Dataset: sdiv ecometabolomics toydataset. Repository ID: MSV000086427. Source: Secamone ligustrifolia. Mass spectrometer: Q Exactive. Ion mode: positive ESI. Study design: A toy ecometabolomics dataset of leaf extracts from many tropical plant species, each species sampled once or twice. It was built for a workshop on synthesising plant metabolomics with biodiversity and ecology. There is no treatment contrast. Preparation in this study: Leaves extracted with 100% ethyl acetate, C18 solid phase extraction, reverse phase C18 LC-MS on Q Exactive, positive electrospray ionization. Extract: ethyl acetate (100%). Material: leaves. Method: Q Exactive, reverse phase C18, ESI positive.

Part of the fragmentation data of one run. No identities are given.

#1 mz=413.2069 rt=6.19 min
173.0833 [11.13]
189.0781 [3.16]
190.0864 [3.01]
204.1017 [100.00]
222.1121 [18.09]
377.9591 [2.45]
413.2069 [75.83]

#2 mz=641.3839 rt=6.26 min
91.0548 [41.19]
91.9796 [2.62]
105.0703 [3.28]
107.0856 [2.52]
131.0494 [10.00]
219.0662 [3.33]
223.0962 [13.76]
235.0959 [2.61]
249.0755 [15.55]
263.1061 [3.42]
291.1017 [27.95]
295.1334 [2.10]
297.0736 [2.36]
323.1274 [100.00]
351.1227 [26.68]
353.1369 [10.02]
369.1329 [39.40]
421.1985 [2.60]
555.3123 [3.23]
559.6442 [2.27]
573.3207 [43.87]
641.3790 [2.15]

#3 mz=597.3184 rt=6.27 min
78.0155 [3.38]
105.0700 [4.33]
111.9768 [3.63]
210.2553 [3.51]
304.1257 [4.72]
321.0728 [46.58]
377.9852 [7.14]
378.0280 [4.39]
393.1301 [84.62]
395.1823 [3.57]
413.2541 [3.59]
528.2475 [7.43]
590.0181 [4.04]
597.3173 [100.00]

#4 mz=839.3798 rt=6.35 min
103.0548 [6.39]
131.0493 [100.00]
195.0286 [4.39]
233.0452 [6.00]
235.0607 [4.38]
249.0758 [34.99]
285.1126 [7.66]
297.0769 [21.95]
318.9217 [4.80]
321.0762 [5.86]
335.0911 [7.89]
337.1057 [9.78]
351.1230 [90.04]
353.1407 [7.23]
389.1786 [4.88]
417.1708 [7.87]
461.2731 [4.52]
466.7180 [3.94]
547.4064 [4.80]
585.2125 [9.39]
703.2554 [75.88]
739.2857 [23.34]
771.3132 [16.70]

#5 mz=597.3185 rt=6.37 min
90.9773 [1.81]
105.0702 [1.62]
261.0735 [1.89]
271.0581 [3.98]
321.0726 [2.21]
339.1208 [6.08]
393.1319 [8.53]
395.1837 [5.71]
429.1665 [1.68]
457.1986 [4.00]
461.1935 [73.58]
469.2355 [10.91]
497.2294 [4.61]
529.2554 [20.34]
597.3169 [100.00]

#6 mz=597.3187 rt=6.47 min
91.9791 [1.10]
208.0384 [0.99]
339.1208 [1.78]
393.1322 [4.46]
457.1976 [0.97]
461.1928 [47.92]
469.2357 [6.30]
497.2276 [2.90]
529.2559 [18.07]
597.3173 [100.00]

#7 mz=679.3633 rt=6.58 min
142.9953 [2.34]
163.0371 [3.31]
178.0616 [3.03]
188.0225 [2.77]
247.2812 [2.44]
378.0010 [3.16]
475.1750 [100.00]
595.1403 [2.65]
679.3613 [38.62]

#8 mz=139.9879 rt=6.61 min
57.9359 [18.32]
74.0974 [33.40]
98.9618 [3.92]
98.9848 [2.71]
99.0561 [10.17]
114.0896 [5.40]
116.9725 [100.00]
139.9880 [6.27]

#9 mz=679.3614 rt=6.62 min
119.0852 [4.03]
163.0374 [4.14]
177.9054 [3.94]
178.0605 [4.61]
234.8040 [4.02]
313.1046 [3.86]
398.6839 [4.03]
475.1735 [100.00]
679.3581 [82.62]

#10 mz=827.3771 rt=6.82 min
103.0552 [3.60]
131.0494 [15.19]
131.8906 [3.77]
134.8921 [3.80]
231.0642 [4.10]
237.8795 [3.56]
315.0999 [6.23]
377.9711 [5.36]
378.0148 [3.80]
387.1569 [100.00]
518.4806 [3.88]
585.2253 [3.93]
691.2625 [4.04]
783.3822 [29.49]
824.0012 [4.17]
827.3752 [90.14]

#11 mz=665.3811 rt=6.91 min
51.9027 [1.69]
132.9002 [2.00]
145.1331 [2.08]
333.7281 [2.36]
350.7868 [2.57]
371.1257 [54.93]
378.0113 [3.12]
401.1725 [25.10]
429.1678 [4.05]
443.1820 [3.21]
452.5052 [2.11]
461.1936 [58.11]
509.9616 [2.00]
665.3806 [100.00]

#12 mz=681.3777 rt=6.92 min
333.1105 [21.44]
355.0938 [14.15]
361.1045 [5.61]
370.1184 [16.50]
371.1247 [5.80]
385.1388 [6.82]
387.1198 [2.59]
413.1371 [13.68]
417.1644 [1.68]
429.1662 [5.99]
445.1624 [74.61]
477.1886 [39.40]
531.3665 [21.01]
581.3240 [1.71]
649.3481 [18.33]
681.3709 [100.00]

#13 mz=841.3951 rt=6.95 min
103.0548 [19.71]
131.0494 [100.00]
195.0294 [4.72]
233.0449 [11.27]
235.0599 [5.58]
235.0960 [7.95]
249.0758 [21.17]
285.1115 [7.95]
337.1076 [10.90]
353.1383 [7.25]
378.0324 [2.67]
389.1746 [2.00]
419.1846 [3.77]
587.2296 [11.18]
705.2689 [7.28]
717.2716 [2.15]
741.3080 [4.14]
773.3330 [4.44]

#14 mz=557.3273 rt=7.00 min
89.0604 [6.67]
131.0494 [7.11]
133.0863 [2.21]
235.0966 [2.03]
249.0762 [100.00]
267.0884 [6.48]
353.1388 [48.78]
557.3268 [23.72]

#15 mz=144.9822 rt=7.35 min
62.9300 [22.64]
100.0763 [11.40]
103.9561 [4.54]
121.9666 [100.00]
144.9824 [5.46]

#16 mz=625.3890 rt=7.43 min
103.0547 [3.46]
131.0493 [38.62]
181.1226 [6.37]
193.0856 [2.65]
235.0964 [34.69]
249.0758 [100.00]
311.1271 [3.09]
353.1383 [66.36]
389.1753 [4.03]
421.1979 [5.48]
439.2829 [9.06]

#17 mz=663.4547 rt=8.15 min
57.0709 [30.05]
78.8890 [2.15]
91.0553 [2.02]
147.1172 [2.55]
223.0109 [2.07]
251.0487 [4.69]
327.0786 [63.28]
377.9915 [3.61]
378.0331 [3.75]
379.2636 [2.08]
383.1418 [52.44]
439.2051 [54.83]
495.2671 [100.00]
551.3308 [34.13]
607.3933 [71.58]
663.4554 [78.96]

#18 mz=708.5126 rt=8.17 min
57.0708 [15.14]
77.8757 [3.19]
327.0786 [23.72]
377.9940 [3.70]
378.0344 [5.34]
383.1412 [36.91]
437.6617 [2.29]
439.2030 [39.23]
452.8712 [2.74]
495.2659 [100.00]
529.0629 [2.62]
551.3300 [43.43]
607.3911 [26.54]
616.0924 [2.44]
652.1392 [2.54]
663.4553 [62.55]
676.1746 [2.96]
700.6264 [2.75]
708.5090 [15.50]

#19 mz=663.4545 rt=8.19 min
57.0710 [26.86]
147.1171 [3.02]
251.0471 [4.97]
327.0788 [65.19]
383.1415 [63.38]
439.2047 [64.01]
495.2670 [100.00]
551.3306 [29.66]
607.3931 [48.78]
663.4554 [61.87]
